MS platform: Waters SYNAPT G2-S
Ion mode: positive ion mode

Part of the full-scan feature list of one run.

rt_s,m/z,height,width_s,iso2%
1259,114.892,5.5e2,61,-
1259,631.109,5.2e2,17,56
1260,613.186,5.7e2,8,-
1262,307.051,6.3e2,19,-
1274,366.409,5.6e2,17,-
1276,204.983,5.9e2,52,-
1279,835.236,2.0e3,127,-
1282,802.243,7.7e2,34,-
1288,762.215,1.3e3,181,-
1290,782.150,5.6e2,11,-
1295,613.174,7.0e2,7,-
1298,341.016,7.4e2,63,-
1300,802.240,5.5e2,13,-
1304,247.031,6.6e2,30,-
1304,356.069,5.7e2,24,-
1306,528.513,5.3e2,22,-
1310,537.166,6.1e2,9,-
1315,801.254,5.6e2,9,-
1316,240.988,7.1e2,14,-
1319,802.236,6.0e2,10,-
1322,781.150,9.2e2,7,-
1327,836.239,8.4e2,12,-
1327,706.136,5.8e2,12,-
1333,247.030,7.0e2,30,-
1334,782.147,6.3e2,10,-
1335,835.237,1.8e3,34,-
1336,522.595,5.7e2,20,-
1340,802.243,8.0e2,38,-
1340,570.594,6.3e2,28,-
1343,708.129,5.6e2,6,-
1346,516.538,7.9e2,43,-
1347,530.526,6.4e2,47,-
1347,538.161,6.4e2,38,-
1352,366.408,5.3e2,46,-
1358,781.155,6.2e2,11,-
1358,392.244,5.4e2,25,-
1359,706.130,9.8e2,17,-
1361,570.593,8.2e2,6,-
1365,780.145,1.1e3,8,-
1370,780.150,1.4e3,16,-
1370,836.242,9.6e2,21,-
1377,392.244,6.0e2,16,-
1383,631.110,5.8e2,11,-
1387,780.156,9.2e2,4,-
1388,389.396,6.1e2,22,-
1389,363.371,5.3e2,39,-
1391,247.034,5.5e2,9,-
1394,194.154,5.5e2,108,-
1397,570.595,6.6e2,30,-
1399,614.178,6.4e2,9,-
1400,688.197,1.2e3,83,-
1403,800.233,7.8e2,9,-
1404,802.243,6.4e2,39,-
1410,516.541,6.3e2,4,-
1414,688.203,7.4e2,4,-
1415,613.175,5.6e2,7,-
1418,801.251,7.5e2,13,-
1431,212.237,5.2e2,33,-
1434,780.146,1.2e3,39,-
1434,782.153,5.2e2,7,-
1439,780.152,1.1e3,21,-
1439,613.171,5.6e2,21,-
1440,762.215,1.2e3,20,-
1446,707.127,1.0e3,85,-
1447,460.475,6.4e2,45,-
1448,269.020,5.3e2,46,-
1454,158.012,7.4e2,20,-
1454,114.893,5.4e2,24,-
1455,689.195,5.8e2,15,-
1457,160.901,7.7e2,24,-
1459,226.179,6.9e2,14,-
1459,423.200,5.8e2,15,-
1462,538.167,5.4e2,10,-
1463,802.243,7.8e2,19,-
1463,176.874,7.0e2,22,-
1464,402.096,5.9e2,20,-
1467,171.149,5.9e2,7,-
1471,835.238,1.5e3,12,-
1475,836.246,5.8e2,6,-
1476,688.188,5.3e2,10,-
